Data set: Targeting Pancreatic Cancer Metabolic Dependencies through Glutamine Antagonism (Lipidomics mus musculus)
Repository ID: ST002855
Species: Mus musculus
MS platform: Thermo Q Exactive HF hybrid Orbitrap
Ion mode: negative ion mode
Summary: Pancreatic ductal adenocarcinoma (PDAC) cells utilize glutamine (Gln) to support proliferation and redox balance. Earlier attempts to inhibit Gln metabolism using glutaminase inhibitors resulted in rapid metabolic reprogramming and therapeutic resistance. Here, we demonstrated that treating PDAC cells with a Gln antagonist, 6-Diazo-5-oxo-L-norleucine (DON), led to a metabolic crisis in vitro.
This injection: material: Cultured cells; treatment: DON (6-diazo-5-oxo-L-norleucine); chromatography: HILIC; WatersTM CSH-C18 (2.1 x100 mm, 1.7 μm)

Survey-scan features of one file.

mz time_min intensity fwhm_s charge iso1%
912.707 15.71 1.6e4 5 1 79
1416.336 15.71 1.5e4 5 - -
889.666 15.71 1.0e4 7 - -
659.576 15.71 1.0e4 14 - -
600.533 15.71 1.0e4 15 - -
945.653 15.71 7.3e3 5 - -
382.169 15.71 5.9e3 32 - -
624.577 15.73 2.1e4 15 - -
713.573 15.73 1.8e4 5 - -
375.985 15.73 9.0e3 69 - -
523.001 15.73 7.0e3 17 - -
507.147 15.73 6.8e3 25 - -
654.604 15.75 4.1e4 5 - -
630.560 15.75 4.1e4 5 - -
724.647 15.75 3.4e4 4 - -
700.602 15.75 2.8e4 4 - -
409.291 15.75 5.6e3 12 - -
423.421 15.78 5.1e4 14 1 35
782.607 15.78 4.4e4 8 1 42
689.573 15.78 4.0e4 7 1 40
637.589 15.78 2.9e4 9 1 41
701.607 15.78 2.6e4 7 - -
629.556 15.78 1.9e4 12 - -
628.566 15.78 1.5e4 7 - -
838.595 15.78 1.4e4 5 - -
751.565 15.78 1.0e4 5 - -
807.601 15.78 9.6e3 8 - -
841.570 15.78 8.9e3 8 - -
675.616 15.78 8.8e3 8 - -
766.378 15.78 6.8e3 15 - -
634.346 15.78 5.7e3 7 - -
1032.758 15.80 5.3e4 5 1 51
859.664 15.80 5.0e4 5 - -
832.644 15.80 4.8e4 5 1 42
663.557 15.80 4.6e4 13 1 45
670.571 15.80 3.6e4 10 1 59
731.584 15.80 2.1e4 8 1 57
716.631 15.80 1.6e4 9 - -
792.582 15.80 1.6e4 8 - -
633.603 15.80 8.7e3 8 - -
369.127 15.80 8.7e3 44 - -
832.537 15.80 6.6e3 15 - -
469.029 15.82 6.4e3 13 - -
523.256 15.82 6.3e3 5 - -
701.416 15.82 5.1e3 10 - -
708.543 15.84 3.9e4 5 - -
624.558 15.84 3.6e4 6 1 35
681.524 15.84 3.6e4 5 - -
928.702 15.84 3.4e4 6 1 65
687.557 15.84 2.6e4 5 - -
614.529 15.84 1.8e4 6 - -
694.591 15.84 1.7e4 5 - -
713.594 15.84 1.7e4 8 - -
840.611 15.84 1.4e4 8 1 71
806.597 15.84 1.3e4 11 - -
971.644 15.84 7.2e3 40 - -
435.170 15.84 5.2e3 25 - -
721.610 15.86 4.4e4 6 1 42
718.636 15.86 2.1e4 8 - -
730.647 15.86 1.6e4 9 1 64
810.639 15.86 1.6e4 5 - -
685.591 15.86 1.5e4 8 - -
866.626 15.86 1.0e4 6 - -
554.371 15.86 8.9e3 201 - -
738.626 15.86 8.2e3 8 - -
435.341 15.86 7.9e3 12 - -
741.625 15.86 7.8e3 11 - -
444.162 15.86 5.8e3 36 - -
869.601 15.86 5.6e3 6 - -
395.266 15.86 5.2e3 14 - -
799.670 15.88 4.4e4 4 - -
931.666 15.88 4.2e4 7 - -
902.685 15.88 3.7e4 6 1 52
934.641 15.88 2.8e4 7 - -
1031.697 15.88 1.9e4 5 - -
658.571 15.88 1.9e4 14 - -
627.521 15.88 1.5e4 22 1 39
698.605 15.88 8.4e3 13 - -
765.625 15.88 8.0e3 18 - -
441.287 15.88 7.9e3 16 - -
641.446 15.88 7.2e3 23 - -
757.632 15.88 6.1e3 10 - -
929.598 15.88 5.9e3 25 - -
684.434 15.88 5.6e3 8 - -
451.309 15.88 5.3e3 21 - -
1023.697 15.90 4.7e4 7 1 66
801.604 15.90 8.1e3 27 - -
659.548 15.90 7.0e3 26 - -
393.294 15.93 3.1e4 53 - -
641.532 15.93 1.8e4 8 - -
564.402 15.93 9.4e3 49 - -
765.520 15.93 7.3e3 14 - -
570.347 15.93 6.7e3 8 - -
508.148 15.93 6.3e3 22 - -
972.647 15.93 5.2e3 9 - -
615.513 15.95 4.3e4 5 1 44
613.542 15.95 3.7e4 5 - -
689.573 15.95 3.0e4 5 - -
1487.357 15.95 2.2e4 5 1 139
631.508 15.95 1.7e4 5 - -
459.161 15.95 6.5e3 5 - -
693.568 15.97 3.9e4 9 1 49
625.542 15.97 3.1e4 7 - -
651.558 15.97 2.5e4 5 - -
710.558 15.97 2.0e4 5 - -
683.540 15.97 1.7e4 5 - -
642.531 15.97 1.3e4 5 - -
443.972 15.97 7.9e3 5 - -
807.628 15.97 6.4e3 9 - -
896.721 15.99 3.7e4 7 - -
670.592 15.99 3.1e4 5 - -
899.696 15.99 1.9e4 5 - -
794.409 15.99 1.7e4 13 - -
797.384 15.99 1.5e4 5 - -
595.418 15.99 7.0e3 16 - -
748.603 15.99 6.6e3 12 - -
800.618 16.02 2.9e4 5 - -
671.595 16.02 2.8e4 7 - -
850.634 16.02 2.3e4 7 - -
744.628 16.02 1.0e4 13 - -
515.258 16.04 1.5e4 94 - -
771.648 16.04 1.4e4 8 1 62
463.346 16.04 1.3e4 39 - -
768.672 16.04 7.3e3 13 - -
505.229 16.04 5.6e3 18 - -
722.631 16.06 5.4e4 4 - -
768.652 16.06 2.8e4 6 1 58
854.583 16.06 2.8e4 74 - -
728.538 16.06 2.7e4 7 1 54
381.009 16.06 2.4e4 166 - -
788.640 16.06 2.4e4 6 1 56
930.887 16.06 2.2e4 9 - -
736.647 16.06 2.2e4 6 1 40
931.890 16.06 2.2e4 9 - -
726.541 16.06 1.9e4 11 - -
407.187 16.06 1.8e4 191 - -
970.668 16.06 1.5e4 10 - -
764.642 16.06 1.4e4 9 - -
710.276 16.06 1.3e4 8 - -
794.562 16.06 1.3e4 14 - -
774.624 16.06 1.0e4 8 - -
363.252 16.06 9.9e3 62 - -
733.600 16.06 9.5e3 13 - -
516.984 16.06 9.2e3 61 - -
840.567 16.06 8.0e3 47 - -
394.296 16.06 7.8e3 11 - -
449.436 16.06 7.7e3 9 - -
509.174 16.06 7.4e3 102 - -
435.332 16.06 7.0e3 47 - -
634.345 16.06 6.3e3 14 - -
690.641 16.08 5.3e4 6 - -
902.855 16.08 3.3e4 6 1 60
764.550 16.08 2.7e4 7 - -
448.997 16.08 2.0e4 96 - -
487.226 16.08 2.0e4 188 - -
469.266 16.08 1.7e4 22 - -
422.214 16.08 1.7e4 47 - -
857.558 16.08 1.6e4 61 - -
529.273 16.08 1.2e4 90 - -
706.301 16.08 1.0e4 9 - -
404.310 16.08 9.4e3 13 - -
413.156 16.08 8.5e3 20 - -
477.197 16.08 8.1e3 9 - -
418.325 16.08 7.4e3 16 - -
553.370 16.08 6.9e3 42 - -
359.155 16.08 6.8e3 34 - -
430.969 16.08 6.3e3 38 - -
837.559 16.08 6.2e3 11 - -
606.325 16.08 6.1e3 15 - -
523.256 16.08 5.7e3 23 - -
664.625 16.11 5.2e4 4 1 39
708.607 16.11 4.6e4 5 - -
631.545 16.11 3.7e4 6 - -
696.615 16.11 2.8e4 4 - -
517.393 16.11 2.6e4 69 1 39
895.656 16.11 2.5e4 150 - -
437.436 16.11 2.2e4 9 - -
745.631 16.11 1.9e4 13 - -
718.635 16.11 1.8e4 5 - -
761.614 16.11 8.4e3 12 - -
416.953 16.11 8.4e3 53 - -
1004.781 16.11 7.7e3 8 - -
413.270 16.11 7.4e3 52 - -
451.285 16.11 7.3e3 62 - -
361.969 16.11 6.9e3 140 - -
563.399 16.13 2.5e4 83 - -
855.586 16.13 1.4e4 57 - -
718.611 16.13 1.1e4 14 - -
379.156 16.13 9.5e3 19 - -
457.988 16.13 8.9e3 31 - -
451.971 16.13 7.1e3 16 - -
887.723 16.15 4.3e4 5 - -
824.663 16.15 3.1e4 5 - -
579.411 16.15 1.2e4 21 - -
412.216 16.15 8.9e3 88 - -
833.539 16.15 7.0e3 6 - -
655.583 16.17 2.6e4 8 - -
1561.374 16.17 2.3e4 5 - -
831.542 16.17 1.1e4 46 - -
858.561 16.17 1.0e4 66 - -
469.029 16.17 7.9e3 35 - -
508.985 16.17 7.0e3 85 - -
414.147 16.17 6.7e3 61 - -
862.692 16.19 5.3e4 5 1 58
691.589 16.19 2.9e4 9 - -
914.723 16.19 2.1e4 8 1 48
652.608 16.19 1.1e4 5 - -
865.665 16.19 7.3e3 6 - -
390.001 16.19 7.0e3 69 - -
459.327 16.19 6.5e3 20 - -
848.676 16.21 5.1e4 5 - -
875.695 16.21 4.5e4 5 - -
362.982 16.21 6.3e3 41 - -
681.509 16.24 3.7e4 34 1 49
645.532 16.24 2.5e4 29 1 55
691.537 16.24 1.8e4 31 1 50
695.584 16.24 1.4e4 10 - -
734.587 16.24 5.6e3 11 - -
381.166 16.26 3.2e4 261 - -
740.642 16.26 2.7e4 5 - -
358.995 16.26 2.2e4 298 - -
426.982 16.26 1.2e4 87 - -
653.573 16.26 1.2e4 6 - -
787.556 16.26 1.1e4 42 - -
724.647 16.26 1.0e4 11 - -
627.551 16.26 8.3e3 73 - -
729.564 16.26 8.1e3 11 - -
441.287 16.26 5.7e3 20 - -
395.266 16.26 5.5e3 18 - -
784.623 16.28 3.5e4 6 1 53
679.589 16.28 6.0e3 8 - -
856.587 16.28 5.4e3 15 - -
622.615 16.30 3.2e4 5 1 52
782.598 16.30 2.8e4 5 - -
755.653 16.30 1.7e4 8 1 48
651.913 16.30 1.5e4 6 - -
1320.314 16.30 9.4e3 5 1 96
553.875 16.30 8.6e3 13 - -
717.604 16.30 7.2e3 9 - -
737.642 16.32 5.5e4 6 1 46
720.652 16.32 5.1e4 5 1 40
729.638 16.32 4.2e4 5 - -
734.668 16.32 3.3e4 6 1 48
696.607 16.32 2.7e4 5 - -
726.663 16.32 2.2e4 5 - -
841.636 16.32 1.9e4 4 - -
702.618 16.32 1.7e4 6 - -
957.737 16.32 8.6e3 10 - -
956.734 16.32 8.3e3 5 - -
786.639 16.34 3.4e4 6 - -
1371.934 16.34 3.2e4 6 1 77
1345.918 16.34 1.0e4 5 1 119
858.627 16.34 9.9e3 5 - -
812.655 16.34 8.6e3 5 - -
707.559 16.34 6.4e3 18 - -
1421.949 16.34 6.4e3 5 - -
783.569 16.34 6.4e3 8 - -
477.468 16.34 5.8e3 33 - -
930.718 16.36 2.6e4 6 1 56
673.592 16.36 2.1e4 5 - -
669.580 16.36 1.4e4 6 - -
703.568 16.38 2.6e4 13 1 38
1397.950 16.38 2.6e4 7 1 85
759.648 16.38 7.6e3 12 - -
451.452 16.41 4.7e4 8 1 29
665.573 16.41 2.8e4 6 1 44
686.602 16.41 2.0e4 7 - -
1423.967 16.43 1.4e4 5 1 103
378.153 16.43 5.2e3 17 - -
740.447 16.43 5.2e3 10 - -
721.600 16.45 5.6e3 5 - -
709.599 16.47 4.8e4 6 1 42
641.573 16.47 2.1e4 5 - -
669.569 16.47 1.7e4 8 - -
686.559 16.47 1.3e4 6 - -
712.574 16.47 9.1e3 5 - -
795.630 16.49 5.4e4 5 1 51
725.642 16.49 1.8e4 4 - -
695.584 16.49 1.1e4 5 - -
822.440 16.49 1.0e4 10 - -
799.679 16.49 1.0e4 13 - -
825.415 16.49 1.0e4 13 - -
643.545 16.49 9.8e3 8 - -
1385.949 16.49 8.9e3 5 - -
901.711 16.51 3.5e4 5 - -
874.691 16.51 3.2e4 5 - -
1394.332 16.51 9.5e3 5 - -
653.573 16.51 8.8e3 8 - -
1398.303 16.51 8.1e3 5 - -
772.660 16.51 5.6e3 5 - -
693.605 16.53 3.4e4 8 1 58
720.651 16.53 3.0e4 6 - -
719.620 16.53 1.1e4 8 - -
523.001 16.53 8.4e3 74 - -
769.668 16.53 8.2e3 5 - -
679.589 16.53 6.3e3 6 - -
835.636 16.56 7.1e3 17 - -
469.318 16.56 5.3e3 31 - -
743.653 16.58 1.5e4 9 - -
746.644 16.58 1.3e4 8 1 54
733.585 16.58 1.0e4 38 1 56
856.586 16.58 6.7e3 10 - -
567.391 16.58 5.8e3 9 - -
356.965 16.58 5.8e3 12 - -
736.559 16.58 5.8e3 23 - -
990.658 16.58 5.6e3 44 - -
724.646 16.60 3.3e4 5 - -
770.668 16.60 3.0e4 5 - -
678.641 16.60 2.6e4 5 1 29
668.612 16.60 1.7e4 4 - -
773.663 16.60 1.7e4 14 1 52
916.738 16.60 1.7e4 5 - -
466.302 16.60 1.1e4 76 - -
802.607 16.60 1.0e4 40 - -
868.637 16.60 9.4e3 133 - -
622.437 16.60 9.0e3 43 - -
770.688 16.60 8.7e3 16 - -
930.600 16.60 8.0e3 67 - -
809.583 16.60 7.9e3 48 - -
382.131 16.60 7.5e3 41 - -
962.636 16.60 6.0e3 36 - -
465.203 16.60 5.6e3 13 - -
449.133 16.60 5.4e3 41 - -
766.658 16.60 5.3e3 8 - -
605.446 16.62 3.6e4 78 1 46
894.654 16.62 3.3e4 154 - -
1373.949 16.62 3.2e4 5 1 74
1421.947 16.62 2.4e4 5 1 106
440.998 16.62 1.9e4 36 - -
1347.934 16.62 8.5e3 5 - -
780.594 16.62 7.7e3 43 - -
420.965 16.62 6.7e3 7 - -
528.166 16.62 5.5e3 35 - -
877.555 16.62 5.5e3 47 - -
747.600 16.64 1.5e4 58 - -
890.723 16.64 1.1e4 5 - -
1447.963 16.67 1.3e4 5 1 85
750.575 16.67 1.2e4 41 - -
989.655 16.67 7.0e3 70 - -
465.468 16.69 1.4e4 17 - -
681.605 16.69 6.6e3 9 - -
736.684 16.71 2.8e4 10 - -
740.661 16.71 2.3e4 4 - -
1451.998 16.71 1.8e4 7 1 81
747.431 16.73 5.9e3 25 - -
650.646 16.75 3.5e4 4 - -
810.629 16.75 2.9e4 5 - -
783.684 16.75 1.3e4 10 - -
391.424 16.75 9.8e3 25 - -
375.985 16.75 9.0e3 93 - -
622.462 16.75 6.4e3 41 - -
764.579 16.77 1.9e4 52 - -
1413.982 16.77 1.2e4 5 1 114
756.548 16.77 9.5e3 64 - -
723.556 16.77 6.1e3 35 - -
757.669 16.80 2.5e4 10 1 40
754.694 16.80 1.5e4 12 - -
958.749 16.80 1.3e4 5 - -
730.649 16.80 1.1e4 10 1 62
784.705 16.80 5.1e3 13 - -
722.668 16.82 4.3e4 5 1 43
739.658 16.82 3.6e4 14 - -
698.623 16.82 2.5e4 7 1 46
737.687 16.82 1.2e4 7 - -
787.679 16.82 1.0e4 10 - -
741.664 16.82 7.1e3 9 - -
390.001 16.84 7.0e3 45 - -
751.578 16.84 6.4e3 40 - -
753.549 16.86 4.0e4 73 1 55
853.609 16.86 8.4e3 118 1 46
505.499 16.86 6.1e3 21 - -
1401.981 16.88 4.9e4 6 1 94
763.577 16.88 3.1e4 75 - -
1375.965 16.88 1.4e4 5 - -
1424.967 16.88 9.9e3 5 - -
748.603 16.88 9.0e3 50 - -
755.653 16.88 8.9e3 10 - -
837.560 16.88 8.6e3 51 - -
688.582 16.88 6.7e3 9 - -
1449.979 16.90 1.9e4 5 1 106
763.646 16.90 1.8e4 6 1 46
718.575 16.90 1.3e4 42 - -
801.605 16.90 1.2e4 67 - -
447.218 16.90 6.4e3 55 - -
597.262 16.90 6.0e3 21 - -
962.636 16.90 5.2e3 22 - -
359.155 16.90 5.2e3 10 - -
559.440 16.92 2.8e4 70 1 49
1454.013 16.92 2.2e4 6 1 115
779.596 16.92 1.9e4 50 - -
1543.369 16.92 1.3e4 5 - -
737.631 16.92 1.2e4 8 - -
595.418 16.92 9.9e3 58 1 47
711.615 16.92 9.2e3 5 - -
850.472 16.92 7.9e3 10 - -
413.270 16.92 5.3e3 21 - -
695.620 16.95 3.5e4 8 1 56
721.636 16.95 1.9e4 6 1 62
669.605 16.95 1.2e4 6 - -
853.446 16.95 5.7e3 6 - -
